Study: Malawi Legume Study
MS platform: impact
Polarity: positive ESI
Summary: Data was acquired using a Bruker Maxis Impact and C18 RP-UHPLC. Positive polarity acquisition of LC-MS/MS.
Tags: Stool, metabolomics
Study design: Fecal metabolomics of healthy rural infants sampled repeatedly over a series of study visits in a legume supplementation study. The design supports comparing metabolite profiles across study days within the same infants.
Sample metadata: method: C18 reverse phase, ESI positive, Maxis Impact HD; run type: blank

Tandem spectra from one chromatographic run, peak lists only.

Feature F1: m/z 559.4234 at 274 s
<mz>115.074 117.090 175.134 176.136 233.175 291.215 367.276 541.396 542.395 559.423</mz>
<intensity>1551 10000 9653 1175 4339 2922 1507 8886 3267 4099</intensity>

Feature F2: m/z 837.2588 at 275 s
<mz>129.054 365.128 386.989 427.809 584.181 601.199 663.030 714.131 749.206 837.258</mz>
<intensity>360 1060 414 467 689 562 382 424 764 10000</intensity>

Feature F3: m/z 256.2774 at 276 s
<mz>81.063 95.085 131.028 137.137 140.013 173.121 177.022 195.148 240.264 241.181</mz>
<intensity>4723 3890 4168 4584 3613 4168 3752 3752 10000 4861</intensity>

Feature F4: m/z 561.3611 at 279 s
<mz>155.108 157.007 175.134 233.167 271.146 496.931 523.071 527.993 558.426 561.364</mz>
<intensity>468 846 680 544 514 604 468 468 997 10000</intensity>

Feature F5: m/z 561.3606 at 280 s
<mz>117.093 233.175 256.248 273.165 330.119 390.690 434.224 473.023 558.424 561.359</mz>
<intensity>414 600 394 364 561 433 354 315 443 10000</intensity>

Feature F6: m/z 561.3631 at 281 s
<mz>117.093 223.007 313.212 331.211 341.226 526.589 541.387 542.006 558.413 561.361</mz>
<intensity>737 202 196 280 235 196 528 215 359 10000</intensity>

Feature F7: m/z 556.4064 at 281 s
<mz>115.077 117.076 121.033 123.044 175.132 233.172 255.008 396.199 488.894 556.404</mz>
<intensity>5850 4255 3298 3511 8618 4575 3086 3831 3191 10000</intensity>

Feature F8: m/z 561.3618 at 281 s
<mz>117.092 123.077 152.976 180.025 275.059 316.032 337.106 486.051 559.381 561.362</mz>
<intensity>331 155 192 150 155 155 187 166 166 10000</intensity>

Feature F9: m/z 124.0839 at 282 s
<mz>113.963 124.086</mz>
<intensity>621 10000</intensity>

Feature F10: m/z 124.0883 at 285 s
<mz>82.053 97.076 99.946 124.087</mz>
<intensity>588 740 474 10000</intensity>

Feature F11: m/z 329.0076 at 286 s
<mz>85.065 95.015 95.088 98.984 149.060 174.990 252.980 285.108 310.250 327.254</mz>
<intensity>972 972 1003 10000 1317 7524 1818 1097 1191 1912</intensity>

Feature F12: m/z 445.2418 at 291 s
<mz>95.086 143.016 231.039 271.105 331.137 383.254 393.048 399.233 423.047 445.241</mz>
<intensity>614 505 487 596 505 632 541 1029 523 10000</intensity>

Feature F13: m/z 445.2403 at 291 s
<mz>123.081 124.073 127.079 140.044 179.064 377.144 399.231 409.204 443.257 445.241</mz>
<intensity>700 812 655 609 677 677 1332 655 609 10000</intensity>

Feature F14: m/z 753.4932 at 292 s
<mz>123.044 126.929 208.989 353.023 373.031 656.991 659.366 685.978 726.032 753.492</mz>
<intensity>845 845 991 933 1224 1108 933 1254 1399 10000</intensity>

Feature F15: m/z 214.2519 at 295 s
<mz>89.061 115.999 128.041 131.934 159.091 162.004 168.073 177.137 177.162 214.252</mz>
<intensity>728 560 448 476 1177 1456 784 700 952 10000</intensity>

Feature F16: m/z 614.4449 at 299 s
<mz>115.073 117.091 148.093 175.129 179.107 209.051 289.196 291.214 317.169 614.440</mz>
<intensity>3738 3687 1616 1869 1515 1718 2172 2070 1919 10000</intensity>

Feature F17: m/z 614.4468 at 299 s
<mz>133.096 173.117 259.091 317.161 321.245 407.129 437.776 533.105 582.290 614.447</mz>
<intensity>2125 2500 2063 4062 2125 2000 2125 3125 2250 10000</intensity>

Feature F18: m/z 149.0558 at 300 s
<mz>121.033 130.968 147.081 149.059</mz>
<intensity>1354 547 886 10000</intensity>

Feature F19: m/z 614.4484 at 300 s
<mz>115.075 117.091 153.059 175.100 193.051 328.049 375.989 558.010 611.339 614.444</mz>
<intensity>10000 6968 3147 3147 3821 4382 3933 3821 6182 9102</intensity>

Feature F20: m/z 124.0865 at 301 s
<mz>83.062 124.088</mz>
<intensity>762 10000</intensity>

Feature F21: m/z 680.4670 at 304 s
<mz>227.019 274.885 337.102 359.660 366.146 382.036 633.961 677.421 677.463 680.460</mz>
<intensity>2545 2072 1834 2368 2131 2190 1952 2368 1952 10000</intensity>

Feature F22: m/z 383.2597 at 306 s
<mz>209.034 258.282 339.224 340.103 340.766 341.376 355.233 359.121 381.244 383.261</mz>
<intensity>972 1180 972 1389 1111 1320 1284 938 5278 10000</intensity>

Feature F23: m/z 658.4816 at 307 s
<mz>99.086 100.076 101.096 117.091 175.136 233.176 291.220 349.249 365.070 658.479</mz>
<intensity>543 530 493 10000 3354 2996 678 567 468 1147</intensity>

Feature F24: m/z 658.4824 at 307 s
<mz>99.079 117.091 175.133 176.138 233.177 234.181 251.189 291.215 349.254 658.480</mz>
<intensity>1023 10000 7603 1725 2708 806 1147 1993 868 1053</intensity>

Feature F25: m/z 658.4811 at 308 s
<mz>115.077 117.091 118.093 175.133 176.135 233.175 234.175 291.216 349.264 465.335</mz>
<intensity>695 10000 1329 7383 560 3354 621 1559 1255 445</intensity>

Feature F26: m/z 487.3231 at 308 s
<mz>133.106 147.124 183.006 189.007 305.072 344.266 388.230 447.017 450.236 487.322</mz>
<intensity>448 390 390 405 405 434 419 491 434 10000</intensity>

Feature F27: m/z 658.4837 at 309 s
<mz>115.076 117.091 118.095 175.133 176.138 233.176 234.180 291.218 349.255 658.484</mz>
<intensity>1321 10000 942 9380 1409 3662 858 1213 718 945</intensity>

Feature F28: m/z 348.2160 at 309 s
<mz>134.060 136.007 187.026 232.133 249.264 281.171 306.097 313.221 329.284 348.220</mz>
<intensity>878 811 912 1824 946 845 1014 811 811 10000</intensity>

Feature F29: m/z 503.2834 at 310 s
<mz>196.989 239.201 393.200 405.184 425.321 458.283 482.023 487.588 489.111 503.283</mz>
<intensity>967 1466 1000 1200 1033 1000 1000 1400 1000 10000</intensity>

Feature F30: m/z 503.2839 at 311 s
<mz>97.989 185.126 229.081 287.169 293.105 447.279 457.188 458.277 501.277 503.279</mz>
<intensity>613 613 573 675 613 552 1063 1493 593 10000</intensity>

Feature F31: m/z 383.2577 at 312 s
<mz>123.039 143.017 204.034 204.103 219.055 225.077 337.952 368.224 381.250 383.260</mz>
<intensity>807 679 1019 1061 1232 616 934 913 1040 10000</intensity>

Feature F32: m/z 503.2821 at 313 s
<mz>119.092 361.988 456.098 458.287 468.487 474.116 486.352 491.579 496.014 503.280</mz>
<intensity>1118 931 901 1615 1118 901 931 994 963 10000</intensity>

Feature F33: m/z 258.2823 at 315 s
<mz>97.102 111.083 111.118 187.078 197.150 200.115 207.822 215.024 240.270 258.281</mz>
<intensity>706 565 734 678 508 621 847 593 1752 10000</intensity>

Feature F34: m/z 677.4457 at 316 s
<mz>133.972 233.176 365.152 407.260 423.995 519.274 643.954 674.500 675.355 677.445</mz>
<intensity>172 232 296 183 248 226 172 582 210 10000</intensity>

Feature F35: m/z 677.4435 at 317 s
<mz>119.092 365.146 423.048 517.018 612.047 657.459 658.451 674.514 675.433 677.447</mz>
<intensity>270 315 183 168 163 158 168 326 168 10000</intensity>

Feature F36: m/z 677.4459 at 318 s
<mz>162.007 181.009 236.187 583.197 606.017 672.788 674.487 675.204 675.511 677.450</mz>
<intensity>167 162 217 189 167 167 423 184 206 10000</intensity>

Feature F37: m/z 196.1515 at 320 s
<mz>91.056 108.052 136.115 145.067 149.090 173.137 189.039 190.961 191.148 196.153</mz>
<intensity>1666 970 788 1061 1061 10000 818 909 2605 5000</intensity>

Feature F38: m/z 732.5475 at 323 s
<mz>117.094 135.010 175.133 218.050 292.214 337.108 425.302 695.044 716.547 732.554</mz>
<intensity>2017 1188 3398 1215 1271 856 1050 994 967 10000</intensity>

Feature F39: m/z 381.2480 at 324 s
<mz>124.056 172.073 177.030 259.806 262.133 326.961 327.987 349.018 379.233 381.245</mz>
<intensity>567 672 609 840 567 672 588 588 546 10000</intensity>

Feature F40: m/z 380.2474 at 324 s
<mz>126.040 161.007 192.096 250.125 305.140 317.157 348.719 365.280 377.744 380.252</mz>
<intensity>1543 1658 1714 2114 2000 2343 1658 1714 2057 10000</intensity>

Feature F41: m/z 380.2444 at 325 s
<mz>85.086 97.011 157.088 231.941 242.180 329.165 343.242 368.990 378.250 380.248</mz>
<intensity>1119 881 1017 983 1085 916 949 1322 949 10000</intensity>

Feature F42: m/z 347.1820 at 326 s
<mz>101.984 125.031 174.886 264.247 291.119 308.087 318.375 327.277 329.138 347.185</mz>
<intensity>710 605 974 710 1289 710 895 605 763 10000</intensity>

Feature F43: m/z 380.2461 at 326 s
<mz>98.980 147.119 152.107 159.022 235.170 299.869 377.749 378.252 378.739 380.246</mz>
<intensity>1281 1331 2168 1626 1281 1379 4385 2365 1576 10000</intensity>

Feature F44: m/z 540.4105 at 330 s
<mz>87.043 99.081 157.122 175.131 215.164 273.214 317.291 523.394 524.386 540.406</mz>
<intensity>5288 10000 5361 2898 6885 2319 3044 6089 3333 6885</intensity>

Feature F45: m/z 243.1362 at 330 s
<mz>81.071 178.010 191.173 227.198 240.982 243.138</mz>
<intensity>622 530 484 530 415 10000</intensity>

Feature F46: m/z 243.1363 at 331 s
<mz>98.012 125.025 125.102 131.976 159.040 179.994 209.140 225.115 229.117 243.136</mz>
<intensity>251 293 210 193 293 243 168 201 218 10000</intensity>

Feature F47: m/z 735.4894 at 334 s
<mz>131.091 184.072 213.030 216.108 253.082 401.153 421.017 732.546 733.555 735.487</mz>
<intensity>235 377 228 314 267 251 220 330 651 10000</intensity>

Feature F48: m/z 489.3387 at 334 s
<mz>161.123 189.057 191.066 241.157 418.691 429.005 446.189 459.496 474.047 489.342</mz>
<intensity>416 333 312 281 323 281 343 312 271 10000</intensity>

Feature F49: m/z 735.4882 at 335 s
<mz>117.093 184.077 185.074 214.246 272.127 665.440 668.031 726.759 732.543 735.486</mz>
<intensity>562 246 269 254 254 254 262 300 277 10000</intensity>

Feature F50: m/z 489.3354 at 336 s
<mz>107.881 152.010 215.033 227.244 263.026 313.192 401.249 419.174 487.358 489.337</mz>
<intensity>480 466 466 411 370 439 494 466 425 10000</intensity>

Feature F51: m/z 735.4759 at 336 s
<mz>173.121 207.119 209.158 274.158 355.225 590.552 603.547 611.345 657.472 715.017</mz>
<intensity>6926 8207 7437 7178 8466 7178 10000 7696 9748 7178</intensity>

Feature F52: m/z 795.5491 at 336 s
<mz>115.074 140.970 155.055 169.017 202.039 280.069 439.258 483.941 538.531 795.553</mz>
<intensity>822 1014 822 876 1315 1041 1069 959 986 10000</intensity>

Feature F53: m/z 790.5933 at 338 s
<mz>99.080 117.090 175.135 184.070 449.023 531.309 574.020 773.543 787.110 790.597</mz>
<intensity>3037 3860 3037 2341 2025 2279 2025 2341 2216 10000</intensity>

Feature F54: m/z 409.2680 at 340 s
<mz>123.118 130.094 144.071 182.089 213.004 272.973 339.223 348.186 370.164 409.271</mz>
<intensity>804 804 833 920 948 920 1035 1379 833 10000</intensity>

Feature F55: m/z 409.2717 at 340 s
<mz>81.028 187.096 233.071 247.170 296.092 311.059 313.206 377.050 381.009 406.756</mz>
<intensity>2116 2692 2596 2116 2692 2212 2980 2596 2020 10000</intensity>

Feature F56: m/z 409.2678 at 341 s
<mz>97.993 186.989 267.095 270.743 293.217 294.305 314.213 346.175 387.123 409.268</mz>
<intensity>594 454 490 594 542 525 559 577 629 10000</intensity>

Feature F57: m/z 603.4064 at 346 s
<mz>206.014 211.146 255.149 255.785 288.917 343.002 493.108 549.262 552.043 603.411</mz>
<intensity>411 411 479 462 445 479 634 514 411 10000</intensity>

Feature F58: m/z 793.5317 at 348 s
<mz>276.102 311.053 404.132 605.955 749.113 790.506 790.589 791.260 791.603 793.530</mz>
<intensity>640 695 658 567 603 585 1078 695 658 10000</intensity>

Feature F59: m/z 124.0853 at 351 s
<mz>84.046 107.058 124.086</mz>
<intensity>366 282 10000</intensity>

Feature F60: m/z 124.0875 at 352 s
<mz>123.045 123.090 123.118 124.087</mz>
<intensity>604 1243 331 10000</intensity>
